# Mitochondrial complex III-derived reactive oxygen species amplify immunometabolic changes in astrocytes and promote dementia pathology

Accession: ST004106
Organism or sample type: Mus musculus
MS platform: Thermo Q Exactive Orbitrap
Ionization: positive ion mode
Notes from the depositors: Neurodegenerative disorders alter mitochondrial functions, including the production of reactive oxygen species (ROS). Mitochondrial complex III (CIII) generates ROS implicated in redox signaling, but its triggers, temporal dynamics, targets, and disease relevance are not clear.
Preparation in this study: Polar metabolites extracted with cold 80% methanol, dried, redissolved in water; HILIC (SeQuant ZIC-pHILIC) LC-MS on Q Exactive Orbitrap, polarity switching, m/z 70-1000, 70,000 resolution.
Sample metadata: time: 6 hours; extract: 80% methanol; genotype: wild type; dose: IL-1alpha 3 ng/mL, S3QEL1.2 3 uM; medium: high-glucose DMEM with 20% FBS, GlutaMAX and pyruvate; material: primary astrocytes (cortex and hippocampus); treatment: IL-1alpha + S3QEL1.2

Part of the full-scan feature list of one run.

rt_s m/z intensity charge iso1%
438 702.418 5.9e4 - -
438 222.079 5.4e4 - -
438 285.165 5.4e4 - -
438 427.244 4.3e4 - -
438 673.308 3.7e4 - -
438 261.043 3.7e4 - -
438 516.260 3.5e4 - -
438 199.107 3.4e4 - -
438 140.082 3.4e4 - -
439 144.982 4.8e5 - -
439 133.107 4.0e5 - -
439 174.123 2.4e5 - -
439 520.232 9.5e4 1 39
439 277.150 9.0e4 - -
439 427.106 8.1e4 - -
439 115.075 7.9e4 - -
439 217.092 6.2e4 - -
439 120.055 6.0e4 - -
439 462.221 5.5e4 - -
439 787.602 5.0e4 - -
439 558.188 3.8e4 - -
439 258.093 3.8e4 - -
439 296.095 3.6e4 - -
441 348.174 3.0e5 1 24
441 257.116 2.6e5 - -
441 256.120 2.3e5 1 19
441 367.168 2.1e5 - -
441 383.142 1.6e5 1 30
441 279.098 9.6e4 - -
441 591.305 8.8e4 - -
441 440.239 7.0e4 - -
441 87.093 6.5e4 - -
441 701.420 6.2e4 - -
441 334.101 5.0e4 - -
441 809.586 5.0e4 - -
441 127.058 5.0e4 - -
441 185.165 4.2e4 - -
441 342.169 4.1e4 - -
441 544.345 3.9e4 - -
441 176.029 3.8e4 - -
441 370.233 3.5e4 - -
441 252.048 3.5e4 - -
442 132.143 8.4e4 - -
442 178.053 7.9e4 - -
442 132.121 6.9e4 - -
442 132.084 6.1e4 - -
442 392.287 4.1e4 - -
442 390.153 4.0e4 - -
442 132.134 3.8e4 - -
442 382.210 3.5e4 - -
442 369.166 3.2e4 - -
443 100.050 4.5e4 - -
443 112.076 4.3e4 - -
443 122.060 4.0e4 - -
444 407.223 2.3e5 1 29
444 132.089 1.2e5 - -
444 258.068 5.7e4 - -
444 270.148 5.3e4 - -
444 232.103 4.2e4 - -
444 186.038 3.8e4 - -
444 127.050 3.6e4 - -
444 206.040 3.3e4 - -
446 133.099 3.6e5 - -
446 389.150 1.5e5 - -
446 317.155 9.8e4 - -
446 429.205 9.6e4 - -
446 374.105 6.3e4 - -
446 276.128 5.5e4 - -
446 489.214 4.3e4 - -
447 84.081 1.8e5 - -
447 277.175 4.5e4 - -
447 449.159 4.2e4 - -
448 160.108 1.1e5 - -
448 358.132 7.7e4 - -
448 336.150 6.5e4 - -
448 416.212 6.0e4 - -
448 298.111 5.1e4 - -
448 211.996 4.3e4 - -
449 138.055 2.7e5 - -
449 168.063 2.1e5 - -
449 86.060 2.0e5 - -
449 318.077 1.6e5 1 18
449 164.057 5.1e4 - -
449 230.140 4.4e4 - -
449 396.087 4.2e4 - -
449 334.051 3.9e4 - -
449 243.011 3.8e4 - -
449 400.080 3.2e4 - -
451 227.037 2.2e5 1 13
451 246.082 1.5e5 - -
451 207.053 9.5e4 - -
451 206.056 8.8e4 - -
451 329.006 6.0e4 - -
451 144.927 4.2e4 - -
451 144.138 3.3e4 - -
451 356.032 3.2e4 - -
452 128.953 1.7e5 - -
452 104.992 1.7e5 - -
452 146.019 7.0e4 - -
452 378.085 3.7e4 - -
452 306.028 3.2e4 - -
453 178.086 3.4e5 1 7
453 247.003 2.0e5 1 15
453 349.124 7.1e4 - -
453 165.043 3.5e4 - -
454 206.027 3.4e5 1 11
454 214.064 4.6e4 - -
456 136.062 4.7e5 - -
456 90.091 3.2e5 - -
456 328.138 2.8e5 - -
456 170.117 2.0e5 - -
456 391.072 5.7e4 - -
456 462.145 3.2e4 - -
457 350.120 1.2e5 1 22
457 350.096 8.5e4 1 27
457 245.160 7.2e4 - -
457 294.085 3.9e4 - -
457 164.143 3.5e4 - -
458 287.087 2.9e5 1 19
458 309.069 1.3e5 1 26
458 265.035 5.1e4 - -
458 331.064 4.6e4 - -
458 188.061 4.4e4 - -
458 329.116 3.4e4 - -
460 194.084 1.4e5 - -
460 170.060 1.2e5 - -
460 336.033 8.7e4 - -
460 453.138 4.2e4 - -
460 117.057 3.9e4 - -
460 182.077 3.6e4 - -
460 475.132 3.5e4 - -
460 396.042 3.4e4 - -
460 142.065 3.1e4 - -
461 118.065 2.3e5 1 12
461 159.091 2.2e5 - -
461 243.053 9.3e4 - -
461 480.102 4.7e4 - -
461 491.177 4.6e4 - -
461 143.072 4.4e4 - -
462 244.092 4.6e5 1 11
462 266.074 4.1e5 1 12
462 144.081 2.9e5 1 12
462 112.050 2.6e5 - -
462 328.114 1.8e5 - -
462 376.117 1.6e5 1 28
462 227.079 1.1e5 - -
462 206.094 1.0e5 - -
462 496.076 5.2e4 - -
462 208.081 4.4e4 - -
462 76.039 4.2e4 - -
462 108.044 3.7e4 - -
462 246.123 3.7e4 - -
462 344.062 3.7e4 - -
462 311.031 3.5e4 - -
462 195.121 3.4e4 - -
462 635.245 3.1e4 - -
462 365.055 3.1e4 - -
463 321.078 1.9e5 - -
463 398.099 1.6e5 1 32
463 302.145 1.4e5 - -
463 132.081 1.3e5 - -
463 525.168 1.2e5 1 38
463 130.065 8.7e4 - -
463 282.048 7.7e4 - -
463 250.051 7.6e4 - -
463 436.138 6.6e4 - -
463 580.207 6.4e4 1 56
463 547.150 6.1e4 - -
463 492.111 5.6e4 - -
463 224.112 5.5e4 - -
463 188.062 5.3e4 - -
463 425.063 5.0e4 - -
463 602.188 4.4e4 - -
463 74.023 4.3e4 - -
463 323.075 4.1e4 - -
463 134.031 3.6e4 - -
463 169.133 3.5e4 - -
465 102.055 2.5e5 - -
465 207.081 1.5e5 - -
465 470.129 9.3e4 - -
465 147.076 8.8e4 - -
465 569.132 5.1e4 - -
465 333.012 4.5e4 - -
465 472.126 4.4e4 - -
465 221.092 4.3e4 - -
465 165.058 4.1e4 - -
465 80.948 4.1e4 - -
465 441.037 4.0e4 - -
465 420.093 3.6e4 - -
465 160.076 3.4e4 - -
465 138.091 3.3e4 - -
465 174.112 3.1e4 - -
465 148.060 3.1e4 - -
466 183.061 3.9e5 1 11
466 200.996 2.1e5 - -
466 196.004 2.1e5 - -
466 273.075 2.0e5 1 19
466 240.027 7.1e4 - -
466 181.014 6.0e4 - -
466 191.085 5.6e4 - -
